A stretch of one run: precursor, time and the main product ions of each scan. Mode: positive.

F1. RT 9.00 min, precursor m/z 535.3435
# mass	height
259.143	69
419.188	112
420.230	70
433.202	221
433.235	89
434.205	120
434.248	168
435.253	512
436.257	227
447.222	483
448.224	271
448.261	113
461.230	148
462.238	151
464.286	71
474.246	130
475.246	113
491.288	70
505.254	150
506.239	155
507.274	864
507.346	72
508.280	221
509.278	121
520.240	71
533.255	1000
533.375	81
533.416	85

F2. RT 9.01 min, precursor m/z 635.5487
# mass	height
177.114	191
248.248	163
254.145	188
311.265	191
356.239	204
362.927	223
407.417	166
417.320	179
430.904	201
465.228	320
471.760	172
480.247	216
485.194	163
492.216	166
500.214	245
501.226	194
503.226	273
503.433	160
512.672	176
547.238	263
553.460	185
565.246	1000
566.256	223
598.367	166
631.397	160
632.552	160
633.231	461
633.445	285

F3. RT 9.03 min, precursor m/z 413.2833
# mass	height
140.018	512
147.079	477
163.073	686
184.077	570
201.094	500
205.084	500
227.093	477
233.048	546
239.093	1000
248.098	523
261.137	465
284.126	582
297.684	640
303.157	570
308.702	651
309.670	465
333.193	558
339.719	512
341.199	488
344.212	477
350.375	477
353.197	465
359.676	477
362.183	663
375.812	535
378.376	465
410.419	512
411.177	488

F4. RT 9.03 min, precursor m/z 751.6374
# mass	height
121.102	22
137.134	23
163.086	22
184.071	34
222.226	24
291.180	22
295.265	22
324.279	21
357.167	30
429.176	23
442.271	22
455.113	22
479.191	22
484.294	41
495.290	42
495.350	27
496.302	39
497.313	78
520.397	24
539.303	25
567.307	31
723.529	22
728.991	22
733.531	22
735.474	29
736.532	22
748.551	26
749.538	1000

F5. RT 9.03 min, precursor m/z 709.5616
# mass	height
133.062	461
162.124	481
181.045	442
186.083	664
226.949	558
236.150	702
246.852	461
283.232	452
287.204	471
367.183	519
390.279	471
413.229	481
446.377	481
464.427	471
488.386	461
500.355	558
507.536	481
559.478	567
612.437	577
658.043	461
667.412	932
706.177	1000
706.480	664
706.544	519
707.178	721
707.390	577
707.465	721
709.568	798

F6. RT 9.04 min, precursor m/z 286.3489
# mass	height
111.115	40
127.882	34
142.974	46
158.153	36
173.141	34
197.077	44
208.857	32
239.172	39
248.013	38
267.077	43
278.018	39
284.083	45
284.204	43
284.295	1000

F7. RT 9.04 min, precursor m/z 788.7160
# mass	height
104.123	818
154.937	772
184.071	924
207.063	712
211.152	727
255.031	757
275.034	833
282.148	863
313.178	727
313.275	712
314.309	742
331.199	757
380.325	954
382.107	772
436.158	712
467.528	818
520.533	727
561.216	757
610.425	712
649.774	742
673.620	924
687.456	818
705.468	788
720.449	757
784.610	803
785.371	712
786.497	1000
786.555	969

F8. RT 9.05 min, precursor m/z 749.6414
# mass	height
69.069	374
133.082	270
157.049	322
171.089	299
184.073	293
193.166	293
223.084	282
440.352	327
474.365	408
475.318	471
495.292	1000
497.306	718
579.223	282
589.473	287
592.487	276
611.335	282
647.357	316
649.449	293
693.413	276
716.191	276
723.949	339
743.454	282
743.883	299
745.584	282
746.841	327
747.394	316
747.502	396
747.950	287

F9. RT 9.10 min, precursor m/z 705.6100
# mass	height
161.023	464
174.140	448
199.146	456
226.949	616
236.150	504
343.101	440
347.311	576
380.233	464
397.064	400
430.910	472
438.895	416
488.455	392
533.297	408
546.594	392
550.621	424
637.279	408
664.283	432
667.422	1000
668.417	704
672.503	440
673.427	432
690.454	408
701.894	416
702.316	400
702.473	496
702.558	496
703.504	408
703.946	424

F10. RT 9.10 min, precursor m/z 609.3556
# mass	height
106.951	185
148.925	177
250.793	215
273.162	181
275.208	196
293.151	192
435.239	250
450.231	354
463.220	319
472.921	185
477.230	338
478.233	273
509.185	215
517.227	250
529.206	208
535.268	185
550.260	1000
551.261	862
552.260	265
605.897	496
606.388	984
606.450	181
606.889	300
607.173	188
607.422	200
607.463	323
607.501	273
607.840	246

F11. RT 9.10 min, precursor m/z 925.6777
# mass	height
173.080	121
205.106	63
279.157	63
302.216	72
309.235	66
357.110	63
463.194	69
472.198	65
542.337	63
573.280	62
628.040	67
657.346	107
658.349	88
659.373	76
677.977	67
718.315	74
719.457	65
748.583	73
749.569	62
764.511	67
789.989	107
911.623	118
922.008	1000
922.105	102
922.452	82
922.633	96
923.014	453
924.033	133

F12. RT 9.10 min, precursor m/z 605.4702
# mass	height
104.108	311
172.124	264
227.164	269
263.120	264
311.294	557
313.272	467
364.161	269
375.159	264
380.299	287
390.007	257
406.204	275
434.334	275
439.750	264
460.131	269
474.748	281
527.254	287
550.257	928
553.219	497
564.902	293
571.242	569
575.268	269
579.989	293
586.365	359
594.884	269
595.405	443
602.446	323
603.408	1000
603.904	293

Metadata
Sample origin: Cyanobacteria
Acquired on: maXis
Preparation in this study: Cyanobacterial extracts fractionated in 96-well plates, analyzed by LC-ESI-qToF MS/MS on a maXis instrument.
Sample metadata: method: LC-ESI-qToF MS/MS, maXis
Title: Cyanobacteria
Accession: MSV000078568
